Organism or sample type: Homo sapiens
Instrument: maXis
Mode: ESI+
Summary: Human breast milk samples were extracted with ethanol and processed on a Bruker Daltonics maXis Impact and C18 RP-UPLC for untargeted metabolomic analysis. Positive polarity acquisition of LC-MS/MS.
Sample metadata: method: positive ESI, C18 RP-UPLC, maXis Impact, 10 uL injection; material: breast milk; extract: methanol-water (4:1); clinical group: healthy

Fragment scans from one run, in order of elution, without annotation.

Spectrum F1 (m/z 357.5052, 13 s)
{"peak_mz": [97.0291,101.0102,139.0255,143.0221,155.0181,157.0169,161.0286,163.0271,169.0150,169.0365,171.0338,175.0320,175.0431,177.0464,181.0148,185.0283,186.0323,187.0246,221.0506,245.0507,246.0516,247.0501,248.0516,263.0598,264.0613,265.0595,305.0727,307.0687],
 "abundance": [32,17,16,26,23,23,20,33,17,17,26,20,25,20,17,29,19,31,16,40,48,100,20,17,29,43,21,28]}

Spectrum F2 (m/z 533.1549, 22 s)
{"peak_mz": [97.0299,170.0330,179.0343,182.0339,183.0386,191.0393,200.0437,219.0170,242.0554,261.0324,263.0595,264.0644,272.0654,273.0645,279.0384,281.0707,284.0638,293.0688,321.0484,332.0841,344.0874,353.0908,354.0970,362.0963,363.0556,363.0966,364.0855,381.0723],
 "abundance": [3,2,2,10,2,34,28,3,4,7,28,2,46,3,11,24,3,3,14,5,12,29,3,100,3,9,3,5]}

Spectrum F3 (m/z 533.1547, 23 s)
{"peak_mz": [170.0316,182.0330,191.0390,200.0449,219.0191,233.0479,239.0490,242.0532,243.0205,251.0606,261.0256,263.0602,265.0586,272.0662,279.0391,280.0421,281.0700,293.0672,302.0707,321.0512,332.0837,344.0847,353.0911,354.0992,362.0959,363.0590,363.1003,381.0679],
 "abundance": [3,16,40,23,3,2,3,2,3,4,10,22,2,40,7,2,22,3,3,14,4,11,39,2,100,4,9,2]}

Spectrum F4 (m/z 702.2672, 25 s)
{"peak_mz": [127.0392,145.0494,163.0604,164.0647,191.0364,263.0573,272.0647,281.0694,321.0486,325.1136,326.1148,343.1233,344.0858,353.0921,362.0963,363.0974,365.1040],
 "abundance": [4,20,58,3,2,2,12,7,3,21,3,6,5,17,100,7,33]}

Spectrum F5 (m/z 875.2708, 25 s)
{"peak_mz": [353.0907,362.0970,363.0992,533.1533,533.6577],
 "abundance": [5,100,6,11,5]}

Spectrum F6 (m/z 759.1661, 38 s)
{"peak_mz": [155.0695,223.9788,243.1058,261.0295,263.0363,276.9958,279.0390,321.0481,321.1409,322.0590,362.0921,365.1048,365.1400,381.0728,417.0401,419.0471,435.0537,436.0623,437.0769,440.0198,441.0922,483.1039,485.1509,513.1177,573.0985,603.1449,604.1602,605.1642],
 "abundance": [7,10,7,12,6,6,66,80,6,10,6,10,6,15,18,10,77,13,10,7,7,100,6,6,6,68,12,7]}

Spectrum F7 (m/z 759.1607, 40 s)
{"peak_mz": [163.0599,261.0277,273.0247,279.0419,280.0361,321.0488,322.0566,362.0967,365.1029,393.0697,417.0432,419.0438,435.0533,435.1302,436.0653,437.0569,441.0871,445.0804,451.0662,483.1017,484.0806,484.1220,512.0806,543.1414,565.0861,603.1443,604.1505,609.5968],
 "abundance": [8,38,6,50,6,75,5,6,27,9,39,21,50,6,9,9,6,6,7,100,7,15,7,6,6,68,26,6]}

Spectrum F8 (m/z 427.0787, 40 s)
{"peak_mz": [84.0475,98.9835,114.0911,116.9867,140.9832,170.9969,177.0048,185.0157,189.0090,191.0371,193.0010,195.0192,201.0093,203.0290,208.0215,213.0061,213.0287,214.9599,219.0199,221.1613,261.0285,262.0284,272.0648,279.0382,280.0432,281.0659,305.9966,316.0013],
 "abundance": [7,10,7,18,10,19,15,6,14,12,6,6,32,11,6,9,6,6,22,6,61,12,7,100,9,6,8,6]}

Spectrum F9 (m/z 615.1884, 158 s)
{"peak_mz": [148.0643,205.0402,240.1364,279.0988,281.9785,301.0739,334.2946,337.1027,338.1034,372.4532,419.1913,422.5205,429.8932,436.9988,438.9532,444.9510,455.0333,462.9103,476.9478,489.9681,530.9547,543.1254],
 "abundance": [6,6,6,11,5,25,6,100,30,6,7,5,5,6,7,5,5,5,7,5,7,7]}

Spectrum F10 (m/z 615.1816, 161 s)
{"peak_mz": [200.9067,211.1408,219.9860,242.9836,256.0864,279.0945,301.0753,318.0393,337.1049,338.1139,368.1233,373.0675,407.0250,422.9128,443.0224,452.9647,487.0526,488.9191,492.4401,498.1647,528.8660,531.1997,533.8215,550.1509,552.0446,558.0129,574.2639,582.7953],
 "abundance": [8,6,5,9,6,9,25,7,100,19,6,6,7,6,7,6,6,6,8,7,6,6,6,6,7,6,7,6]}

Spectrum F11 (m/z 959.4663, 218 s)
{"peak_mz": [171.0748,171.1146,183.1493,189.1252,190.1265,211.1454,212.1452,286.1759,287.1789,288.1739,310.2170,357.1794,385.2510,386.2453,729.3724,735.5870,787.6297,787.8693,805.3655,825.6351,830.6309,852.8137,858.3961,858.9068,859.1634,859.4074,859.8934,887.6828],
 "abundance": [4,4,16,6,2,23,5,100,21,2,2,3,5,4,4,3,3,3,3,3,2,2,4,3,3,3,2,3]}

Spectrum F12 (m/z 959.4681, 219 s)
{"peak_mz": [171.1117,183.1501,184.1515,189.1226,195.1031,197.1255,211.1454,213.0898,213.1478,244.8861,271.1086,286.1763,287.1773,337.1035,385.2398,441.9099,572.3312,722.3238,788.8727,825.8878,826.3344,830.9088,858.3916,858.6590,858.8953,880.4529,910.8749,912.4158],
 "abundance": [3,25,5,11,3,6,25,3,3,3,3,100,14,3,7,3,3,3,4,5,3,3,4,7,9,5,3,3]}

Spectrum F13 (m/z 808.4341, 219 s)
{"peak_mz": [110.0712,136.0768,169.1319,183.1476,205.1175,211.1434,230.1142,252.1075,280.1651,282.1783,298.1737,365.2029,413.7219,415.2540,426.2312,427.7126,448.2278,476.2331,476.7421,519.2612,572.3265,572.8354,578.2579,631.8198,640.3202,691.3563,692.3481,729.4080],
 "abundance": [44,47,62,85,93,78,52,67,77,70,48,63,71,56,69,78,78,82,51,45,62,50,77,50,71,100,45,87]}

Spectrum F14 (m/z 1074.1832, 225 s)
{"peak_mz": [116.0413,183.1473,184.1539,191.1279,211.1477,284.1602,286.1770,287.1825,289.1747,383.2297,401.2485,549.3657,652.7465,668.2676,680.3379,735.8616,748.7778,845.4456,896.3890,903.4001,908.3896,908.7632,932.3978,934.0933,939.7717,940.7769,979.4732,981.0966],
 "abundance": [9,18,9,7,18,7,100,22,7,9,9,5,7,7,6,6,8,7,6,6,7,6,7,6,6,6,8,7]}

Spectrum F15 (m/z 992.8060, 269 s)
{"peak_mz": [136.0766,169.1344,183.1486,197.1286,205.1196,211.1429,230.1116,280.1657,282.1840,298.1778,325.1870,365.2066,396.2265,413.7359,448.2290,495.2890,538.8287,572.3330,572.8270,603.3495,608.3762,659.8843,721.4552,729.4102,862.4758,863.4825,933.5139,939.5434],
 "abundance": [58,89,79,77,57,61,60,81,47,70,51,41,44,41,78,73,56,93,93,41,40,72,69,75,100,38,57,45]}

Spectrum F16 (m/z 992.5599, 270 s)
{"peak_mz": [136.0777,169.1333,183.1482,197.1279,205.1212,211.1426,230.1151,252.1077,261.1212,280.1649,282.1810,298.1833,325.1925,396.2207,426.2312,448.2365,456.2800,467.2918,495.2870,509.3121,572.3282,572.8378,608.3712,721.4569,729.4076,834.5422,862.4708,933.5129],
 "abundance": [37,55,61,69,56,32,42,69,35,100,51,35,59,45,45,31,31,33,36,40,64,46,42,47,53,34,62,43]}

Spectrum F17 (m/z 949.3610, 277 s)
{"peak_mz": [110.0724,169.1334,183.1491,185.1640,197.1283,205.1181,211.1443,213.1587,226.1197,233.1320,252.1061,282.1789,310.2114,325.1848,354.1757,355.1785,365.2051,395.3024,396.2237,415.2528,423.2976,453.2445,454.2473,552.3127,572.3276,762.4515,862.4803,863.4827],
 "abundance": [16,23,100,74,17,40,59,58,63,17,17,18,53,33,67,19,17,18,21,20,20,45,17,42,20,16,20,19]}

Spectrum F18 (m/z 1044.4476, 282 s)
{"peak_mz": [169.1336,183.1482,185.1281,197.1296,211.1446,226.1190,230.1128,233.1263,243.1454,261.1235,280.1650,282.1819,298.2103,323.1700,325.1858,354.1774,355.1793,365.2036,453.2440,552.3173,572.3293,604.8228,784.9496,862.4769,889.5236,890.5156,933.5175,1038.6188],
 "abundance": [34,28,34,45,41,85,34,34,34,39,34,31,47,41,29,100,29,27,57,33,33,29,38,32,53,28,27,38]}

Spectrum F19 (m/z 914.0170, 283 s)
{"peak_mz": [101.0725,136.0747,169.1327,183.1488,185.1286,197.1285,198.1285,200.1400,205.1176,212.1408,226.1199,226.1586,233.1291,252.1111,280.1619,310.1795,323.1702,354.1788,453.2465,533.3088,552.3184,565.3138,604.3234,620.3763,663.4181,862.4877,890.0223,905.4868],
 "abundance": [18,27,30,38,36,22,22,19,41,31,100,28,27,28,22,18,58,41,31,25,36,24,19,35,22,19,22,19]}

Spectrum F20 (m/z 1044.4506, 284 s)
{"peak_mz": [101.0719,136.0751,183.1464,185.1280,205.1143,211.1403,226.1171,226.1562,261.1263,280.1621,282.1791,298.2108,323.1700,354.1769,453.2472,572.3298,604.3296,620.3704,862.4828,863.4794,874.5566,889.5170,890.0095,890.5314,905.4869,906.4951,1038.2393,1038.6176],
 "abundance": [25,25,24,39,41,27,100,21,22,22,26,26,36,73,36,29,20,35,48,22,21,30,27,24,21,21,20,35]}

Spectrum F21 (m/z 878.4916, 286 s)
{"peak_mz": [110.0977,129.1064,155.1191,169.1334,197.1248,203.1220,211.1453,217.1322,223.1538,226.1172,226.1541,231.1127,242.1881,245.1313,251.1480,310.2097,311.2094,326.2057,397.2423,439.3058,507.2257,508.2377,525.3319,724.4456,815.4420,815.7676,820.7152,837.5281],
 "abundance": [20,25,40,23,21,100,37,44,18,30,30,31,18,18,25,20,21,37,15,16,31,18,23,19,21,17,16,20]}

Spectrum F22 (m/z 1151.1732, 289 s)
{"peak_mz": [136.0759,169.0982,183.1501,211.1436,226.1198,227.1177,245.1300,261.1230,268.1650,282.1834,318.1451,324.2267,340.1629,340.1829,367.2329,410.2386,436.2521,437.2585,453.2458,473.2392,578.2941,584.3058,584.8199,682.3705,738.9039,889.5394,942.4894,1143.6139],
 "abundance": [25,19,63,51,100,21,22,21,32,33,33,33,20,27,36,36,24,22,30,49,29,40,36,22,18,24,24,23]}

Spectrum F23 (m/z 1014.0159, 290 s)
{"peak_mz": [101.0725,169.1324,183.1507,198.1221,205.1190,211.1432,226.1195,227.1211,227.1748,323.1685,325.1841,327.1662,354.1796,355.2323,356.1877,426.2354,436.2534,448.2321,511.2841,572.3323,598.3041,624.3709,625.3705,697.3661,729.4093,862.4708,952.5233,953.5314],
 "abundance": [17,15,39,20,19,20,100,30,16,40,21,22,39,35,17,19,34,16,31,16,19,36,15,16,16,16,19,16]}

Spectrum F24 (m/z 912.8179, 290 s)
{"peak_mz": [183.1492,197.1331,198.1304,199.1816,211.1429,212.1435,226.1172,227.1756,252.1108,298.1751,308.1819,323.1734,325.1911,327.1688,354.1737,355.2295,396.2238,397.2198,408.2589,422.2392,436.2540,438.2499,448.2312,470.2430,598.3054,624.3740,696.4062,873.5589],
 "abundance": [25,22,21,17,36,19,100,23,16,16,16,34,16,16,25,30,20,18,18,25,26,17,24,18,17,21,16,17]}

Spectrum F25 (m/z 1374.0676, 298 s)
{"peak_mz": [129.1029,183.1494,198.1256,211.1447,226.1187,260.1035,309.1575,323.1729,325.1911,356.1936,422.2356,436.2580,437.2622,441.2615,470.2442,511.2846,533.3122,549.2977,598.3002,606.3604,624.3693,727.3745,946.5328,1059.6163,1060.6304,1077.0869,1242.9673,1348.2302],
 "abundance": [12,36,15,29,100,9,23,28,11,11,12,48,17,12,13,13,13,10,30,10,42,10,17,28,17,11,10,9]}

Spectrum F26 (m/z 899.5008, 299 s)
{"peak_mz": [110.0730,115.0885,129.1043,183.1507,198.1222,211.1432,212.1410,217.1371,226.1170,226.1544,240.0944,244.1646,260.1060,294.1789,323.1689,325.1861,339.2032,421.2809,436.2552,438.2232,469.2692,507.2236,612.3582,624.3693,687.3849,687.8909,688.3852,753.4411],
 "abundance": [37,14,14,43,20,42,12,15,100,15,15,23,14,17,22,11,17,19,21,12,14,27,13,15,15,11,14,17]}

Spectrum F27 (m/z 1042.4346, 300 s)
{"peak_mz": [115.0869,129.1008,169.1334,183.1490,198.1248,211.1437,212.1434,217.1340,226.1176,226.1555,257.1232,309.1549,323.1714,327.1642,354.1742,366.1370,408.2601,436.2540,437.2571,438.2339,448.2249,453.2465,470.2437,507.2191,511.2855,598.2992,624.3688,625.3757],
 "abundance": [15,14,14,51,19,54,14,13,100,19,18,14,24,17,27,17,13,34,15,18,14,15,16,18,17,15,19,13]}

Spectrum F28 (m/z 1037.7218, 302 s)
{"peak_mz": [101.0742,169.1336,183.1487,198.1239,200.1391,204.0858,205.1150,211.1440,217.1346,226.1180,245.1270,323.1695,327.1697,339.2012,340.1593,354.1777,388.1660,410.2357,436.2550,437.2568,453.2416,511.2876,552.3185,598.2946,624.3716,697.3704,862.4731,946.5433],
 "abundance": [14,23,68,18,15,16,16,49,16,100,22,32,21,18,16,17,15,21,34,17,29,21,15,15,19,20,14,17]}

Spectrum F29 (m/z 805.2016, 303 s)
{"peak_mz": [101.0726,110.0724,115.0870,120.0792,169.1335,183.1489,197.1282,198.1243,211.1440,217.1337,226.1195,226.1544,227.1228,233.1276,323.1711,339.2070,354.1755,436.2520,453.2473,507.2181,511.2837,533.3050,583.8304,598.2997,631.3782,640.3716,697.3629,753.4461],
 "abundance": [14,28,17,14,14,57,17,27,57,26,100,18,23,20,23,16,28,14,14,29,15,14,14,15,14,19,14,16]}

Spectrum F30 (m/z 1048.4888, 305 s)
{"peak_mz": [110.0729,115.0875,169.1357,183.1496,197.1300,198.1231,211.1445,226.1185,226.1538,233.1290,245.1266,261.1181,282.1799,309.1567,323.1680,327.1665,339.1996,354.1758,426.2293,436.2607,470.2454,487.2764,511.2835,578.2881,598.2993,624.3728,648.4459,863.4755],
 "abundance": [15,11,18,58,13,17,45,100,19,12,14,13,12,14,18,20,17,19,13,17,18,12,23,12,20,27,12,12]}

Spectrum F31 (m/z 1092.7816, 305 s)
{"peak_mz": [115.0874,169.1321,183.1502,198.1232,211.1447,226.1176,227.1207,245.1249,323.1716,325.2255,327.1668,339.1993,340.1649,354.1744,436.2522,437.2594,453.2503,454.2416,470.2401,473.2342,487.2878,507.2310,511.2916,598.2997,604.3280,624.3758,862.4806,946.5416],
 "abundance": [21,26,77,19,52,100,16,16,27,15,28,24,16,18,22,19,16,16,22,14,16,14,21,14,14,28,17,18]}

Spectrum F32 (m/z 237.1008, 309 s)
{"peak_mz": [129.9898,134.0501,146.9963,148.0830,149.0106,150.0976,150.1259,154.0821,163.0282,175.0719,178.1245,183.0679,201.0798,202.0865,203.0758,219.0883,220.0970,237.1005],
 "abundance": [4,3,3,4,6,3,3,2,4,2,4,15,17,5,3,13,2,100]}

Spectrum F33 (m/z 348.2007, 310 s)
{"peak_mz": [113.0609,113.0843,114.0628,137.0996,159.0849,168.9539,202.0995,221.1264,226.2263,229.0314,237.1065,265.9440,270.9556,274.9274,274.9678,275.1570],
 "abundance": [100,5,12,7,6,6,5,6,5,5,12,6,5,7,7,6]}

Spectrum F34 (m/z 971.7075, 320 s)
{"peak_mz": [159.0906,169.1322,183.1490,197.1293,198.1268,203.1194,211.1444,226.1180,228.1363,231.1183,242.1504,245.1318,309.1592,310.2117,323.1735,339.2039,354.1745,408.2187,436.2679,453.2448,507.2219,511.2879,555.3127,565.3251,596.3848,624.3665,836.5400,862.4792],
 "abundance": [14,17,53,18,27,29,45,100,15,15,14,18,17,14,27,19,18,20,29,15,16,20,15,19,21,27,16,18]}

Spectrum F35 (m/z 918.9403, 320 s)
{"peak_mz": [129.1043,169.1390,183.1493,198.1219,211.1434,226.1176,226.1542,243.1466,323.1727,324.2305,339.2045,340.1645,354.1733,372.1469,379.1681,408.2163,436.2605,452.2863,453.2457,470.2441,507.2175,508.2310,511.2888,512.2913,623.3866,624.3701,640.3677,812.4388],
 "abundance": [22,22,65,32,47,100,15,19,36,14,14,17,21,14,14,14,20,16,15,18,14,17,15,15,14,15,16,15]}

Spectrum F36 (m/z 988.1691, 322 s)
{"peak_mz": [110.0711,115.0856,169.1385,181.0937,183.1484,211.1437,226.1185,227.1726,286.1414,309.1524,312.1901,323.1768,327.1700,339.1949,354.1781,365.1989,421.2798,436.2554,453.2464,470.2470,507.2144,511.2850,572.8248,598.3013,624.3689,640.3727,770.4784,873.5817],
 "abundance": [17,22,19,11,33,30,100,14,12,14,14,13,19,14,21,13,12,16,14,13,15,12,13,18,20,12,11,12]}

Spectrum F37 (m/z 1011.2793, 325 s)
{"peak_mz": [110.0695,169.1008,169.1337,183.1485,198.1233,211.1427,217.1349,226.1187,227.1764,252.1078,261.1214,268.1620,282.1766,295.1748,323.1696,340.1630,354.1759,410.2392,436.2526,454.2489,511.2796,565.3130,566.3278,636.3085,691.3646,697.3649,739.7380,880.5011],
 "abundance": [14,22,12,59,18,24,13,100,12,14,13,12,13,13,23,14,25,17,27,14,15,15,16,14,13,21,12,12]}

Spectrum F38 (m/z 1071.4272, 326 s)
{"peak_mz": [169.1345,183.1484,198.1239,211.1429,217.1369,226.1185,226.1553,227.1238,227.1765,280.1570,309.1541,327.1632,340.1974,342.1832,354.1756,426.2331,436.2551,453.2449,511.2845,512.2928,552.3130,596.3729,598.2969,624.3679,697.3643,740.3796,862.4818,889.5345],
 "abundance": [19,32,14,38,17,100,20,17,13,15,18,28,18,15,18,13,37,23,27,15,13,14,19,33,18,14,20,13]}

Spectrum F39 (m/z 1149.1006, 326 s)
{"peak_mz": [86.0965,115.0859,169.1350,183.1488,197.1272,198.1209,211.1478,226.1197,243.1571,295.1713,310.2131,323.1684,327.1664,342.1864,436.2542,440.2531,448.2290,453.2483,462.2457,487.2682,572.3258,598.3007,624.3687,663.4102,698.3795,836.5266,1059.5966,1143.6489],
 "abundance": [16,21,14,38,18,19,35,100,25,14,15,20,24,13,27,19,14,15,14,14,14,25,27,17,22,16,17,16]}

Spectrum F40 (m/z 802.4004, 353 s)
{"peak_mz": [129.0500,132.9901,167.0191,184.0813,188.0930,220.0365,229.9338,236.1283,245.2333,250.0477,250.2395,268.0634,286.0692,321.0238,327.1661,337.2729,338.2787,339.2719,365.1858,427.3188,437.1965,453.1717,471.1728,556.3010,558.3010,640.8825,770.0513,774.1183],
 "abundance": [5,7,6,7,6,38,6,7,8,11,5,7,6,6,6,100,34,9,6,5,12,5,6,19,6,10,5,8]}

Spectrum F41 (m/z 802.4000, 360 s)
{"peak_mz": [106.0701,140.0708,141.0942,145.0526,152.0751,153.1418,184.0711,188.0910,189.0916,220.0347,250.0486,263.2368,294.0790,337.2727,338.2793,350.1380,538.2913,539.2920,556.3041,557.3042,586.3154,587.3110,604.3331,605.3355,640.3281,651.7230,688.9215,722.1036],
 "abundance": [5,10,4,4,6,4,5,6,4,14,5,4,8,100,14,6,16,7,75,17,18,7,5,7,4,4,4,4]}

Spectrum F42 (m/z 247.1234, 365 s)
{"peak_mz": [110.9986,145.0696,146.9911,165.0383,173.0495,188.0903,188.1137,193.0678,211.0970,212.1028,217.0700,229.1102,230.1120,247.1229],
 "abundance": [8,9,8,6,6,6,7,9,18,17,10,54,7,100]}

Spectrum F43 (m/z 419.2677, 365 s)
{"peak_mz": [211.0998,229.1107,247.1215,248.1241,265.1320,266.1349,267.1368,283.1433,419.2712],
 "abundance": [13,24,57,7,100,9,2,10,3]}

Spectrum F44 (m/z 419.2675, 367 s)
{"peak_mz": [211.1009,229.1102,247.1210,248.1260,265.1322,266.1347,283.1429,419.2656],
 "abundance": [12,17,58,5,100,10,11,2]}

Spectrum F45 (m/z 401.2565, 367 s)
{"peak_mz": [211.1010,229.1117,247.1210,248.1239,249.1526,265.1320,266.1346,267.1336,283.1429],
 "abundance": [12,15,65,7,9,100,10,3,14]}

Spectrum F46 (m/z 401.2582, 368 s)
{"peak_mz": [211.1001,229.1105,247.1213,248.1272,249.1526,250.1578,265.1317,266.1352,283.1431],
 "abundance": [14,17,49,4,11,3,100,11,8]}

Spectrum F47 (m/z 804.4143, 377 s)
{"peak_mz": [110.0944,122.0607,152.0700,184.0751,188.0932,220.0345,226.1182,294.0786,339.2895,340.2882,341.2934,471.1566,473.1851,480.2997,505.6566,540.3187,541.3157,558.3187,559.3202,560.3242,588.3317,590.3312,595.8281,606.3473,622.0491,625.3349,768.3908,786.4109],
 "abundance": [5,6,18,8,6,9,6,12,100,21,5,6,6,9,4,21,9,79,28,6,11,4,5,11,6,6,8,5]}

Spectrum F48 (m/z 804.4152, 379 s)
{"peak_mz": [92.0504,122.0653,123.0649,184.0709,184.1498,188.0890,189.0901,202.0298,276.0618,294.0748,339.2880,340.2924,341.2886,350.1486,425.2296,480.3066,497.7935,540.3052,541.3125,558.3184,559.3228,560.3290,588.3370,589.3556,600.3118,606.3471,769.3945,804.4119],
 "abundance": [5,5,6,17,5,13,5,4,5,5,100,12,5,4,4,5,6,22,6,69,28,5,12,5,4,4,4,7]}

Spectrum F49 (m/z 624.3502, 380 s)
{"peak_mz": [337.2732,393.9703,415.9730,455.9853,475.9941,477.9915,540.0067,558.0152,622.0287],
 "abundance": [3,4,3,3,4,5,14,5,100]}

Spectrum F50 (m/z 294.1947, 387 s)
{"peak_mz": [80.0680,81.0680,91.0615,94.0745,95.0881,98.9757,104.9865,109.1024,112.0274,116.9868,119.0904,131.0012,147.1255,149.0128,149.0509,151.1135,165.0049,167.0219,177.1292,183.1727,185.0312,197.0959,223.0484,239.1292,257.1418,258.1458,275.1522,276.1567],
 "abundance": [4,5,4,4,10,6,4,9,7,4,4,24,4,24,3,3,4,47,4,8,9,4,20,22,25,11,100,14]}

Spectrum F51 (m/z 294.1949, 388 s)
{"peak_mz": [98.9777,99.0581,100.9921,107.0887,109.1015,112.9919,116.9826,118.9252,123.1146,129.0722,131.0002,149.0138,165.0515,166.1150,167.0230,208.9695,210.9754,211.1145,223.0492,233.1013,239.1355,240.1375,257.1484,257.2088,275.0888,275.1540,277.0925,277.2260],
 "abundance": [5,6,7,5,5,11,5,5,9,6,28,24,5,6,49,5,5,6,20,5,16,4,22,5,5,100,5,5]}
